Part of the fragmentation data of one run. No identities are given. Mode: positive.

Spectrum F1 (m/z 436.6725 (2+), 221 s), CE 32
|Peak|Peak m/z|INTENSITY|
|:---|:---|:---|
|1|70.0654|1000|
|2|84.0442|663|
|3|110.0712|535|
|4|86.0964|450|
|5|136.0756|400|
|6|244.0915|375|
|7|355.1247|372|
|8|260.1248|348|
|9|227.0668|261|
|10|173.1287|217|
|11|88.0393|189|
|12|159.0762|186|
|13|129.0659|181|
|14|181.0611|167|

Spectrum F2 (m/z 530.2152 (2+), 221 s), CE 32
|Peak|Peak m/z|INTENSITY|
|:---|:---|:---|
|1|129.1024|1000|
|2|445.2402|763|
|3|84.0441|363|
|4|261.1565|362|
|5|186.1233|347|
|6|355.1225|343|
|7|110.0709|328|
|8|227.0665|325|
|9|84.0805|291|
|10|101.0710|264|
|11|532.2709|221|
|12|704.3169|219|
|13|370.2111|211|
|14|181.0602|190|

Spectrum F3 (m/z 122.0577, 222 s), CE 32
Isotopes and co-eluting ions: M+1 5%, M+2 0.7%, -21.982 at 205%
|Peak|Peak m/z|INTENSITY|
|:---|:---|:---|
|1|95.0492|1000|
|2|122.0590|487|
|3|90.9035|262|
|4|74.0224|226|
|5|105.0702|195|

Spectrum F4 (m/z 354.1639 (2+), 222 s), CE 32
|Peak|Peak m/z|INTENSITY|
|:---|:---|:---|
|1|163.0715|1000|
|2|60.0447|934|
|3|72.0808|396|
|4|240.0974|360|
|5|76.0391|226|
|6|129.0665|225|
|7|392.1563|224|
|8|84.0450|207|
|9|258.1089|171|
|10|410.1662|170|
|11|212.1041|130|
|12|145.0614|123|
|13|428.1813|111|
|14|102.0559|105|

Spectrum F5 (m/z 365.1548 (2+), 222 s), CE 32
|Peak|Peak m/z|INTENSITY|
|:---|:---|:---|
|1|84.0444|1000|
|2|371.1534|963|
|3|129.0659|962|
|4|240.0976|896|
|5|472.2020|879|
|6|163.0710|840|
|7|60.0444|607|
|8|185.0537|523|
|9|102.0549|429|
|10|72.0812|384|
|11|410.1725|318|
|12|341.1477|280|
|13|76.0395|277|
|14|392.1573|262|

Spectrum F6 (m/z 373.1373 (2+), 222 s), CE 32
|Peak|Peak m/z|INTENSITY|
|:---|:---|:---|
|1|364.1327|1000|
|2|364.6287|504|
|3|335.6233|229|
|4|313.6074|178|
|5|342.1198|158|
|6|336.1188|145|
|7|84.0447|141|
|8|327.1121|134|
|9|342.6183|126|
|10|365.1281|93|
|11|72.0812|91|
|12|355.6229|90|
|13|355.1289|87|
|14|308.6145|78|

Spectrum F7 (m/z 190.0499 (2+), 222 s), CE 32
|Peak|Peak m/z|INTENSITY|
|:---|:---|:---|
|1|84.0445|1000|
|2|129.0645|311|
|3|286.0710|262|
|4|190.0517|249|
|5|269.0465|219|
|6|102.0552|203|
|7|118.0658|159|
|8|268.0620|150|
|9|144.9590|138|
|10|251.0354|134|
|11|100.0396|127|
|12|144.0840|113|
|13|162.9693|109|
|14|144.0632|109|

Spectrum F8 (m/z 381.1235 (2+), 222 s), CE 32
|Peak|Peak m/z|INTENSITY|
|:---|:---|:---|
|1|147.0766|1000|
|2|130.0501|393|
|3|120.0809|391|
|4|234.1085|378|
|5|207.1128|123|
|6|84.0441|117|
|7|217.0815|108|
|8|235.1085|82|
|9|60.0448|77|
|10|162.0915|70|
|11|199.0714|62|
|12|372.1186|59|
|13|101.0709|56|
|14|363.1666|56|

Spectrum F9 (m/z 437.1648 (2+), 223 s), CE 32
|Peak|Peak m/z|INTENSITY|
|:---|:---|:---|
|1|70.0653|1000|
|2|136.0760|805|
|3|110.0713|735|
|4|84.0443|639|
|5|355.1268|338|
|6|244.0934|317|
|7|260.1235|298|
|8|163.0713|231|
|9|84.0807|217|
|10|129.1028|198|
|11|129.0660|193|
|12|86.0961|155|
|13|227.0662|150|
|14|187.1447|144|

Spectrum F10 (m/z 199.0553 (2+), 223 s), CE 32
|Peak|Peak m/z|INTENSITY|
|:---|:---|:---|
|1|190.0502|1000|
|2|84.0445|915|
|3|184.9696|832|
|4|199.0558|405|
|5|163.0872|400|
|6|129.0658|366|
|7|74.0965|313|
|8|181.0961|305|
|9|269.0440|287|
|10|168.9757|264|
|11|286.0715|251|
|12|70.0654|191|
|13|268.0588|163|
|14|121.0762|152|

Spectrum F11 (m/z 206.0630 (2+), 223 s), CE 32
|Peak|Peak m/z|INTENSITY|
|:---|:---|:---|
|1|190.0500|1000|
|2|191.9716|823|
|3|84.0445|770|
|4|177.9563|757|
|5|145.9667|580|
|6|199.0552|410|
|7|127.9565|392|
|8|159.9457|337|
|9|129.0660|332|
|10|269.0446|232|
|11|163.9774|227|
|12|116.0533|188|
|13|286.0706|187|
|14|251.0329|151|

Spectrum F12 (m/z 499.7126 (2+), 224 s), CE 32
|Peak|Peak m/z|INTENSITY|
|:---|:---|:---|
|1|110.0713|1000|
|2|200.1398|749|
|3|70.0653|674|
|4|86.0966|511|
|5|156.0768|405|
|6|771.2922|340|
|7|88.0395|306|
|8|129.1027|271|
|9|84.0445|255|
|10|155.1177|217|
|11|201.1202|216|
|12|84.0809|213|
|13|136.0759|187|
|14|183.1138|174|

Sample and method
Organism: Homo sapiens
MS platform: Thermo Q Exactive HF-X Orbitrap
Sample: birth outcome: Live birth; material: seminal plasma; clinical group: normal semen quality; chromatography: Reversed phase; Acquity UPLC HSS T3 C18 (100 x 2.1mm, 1.8um)
Study: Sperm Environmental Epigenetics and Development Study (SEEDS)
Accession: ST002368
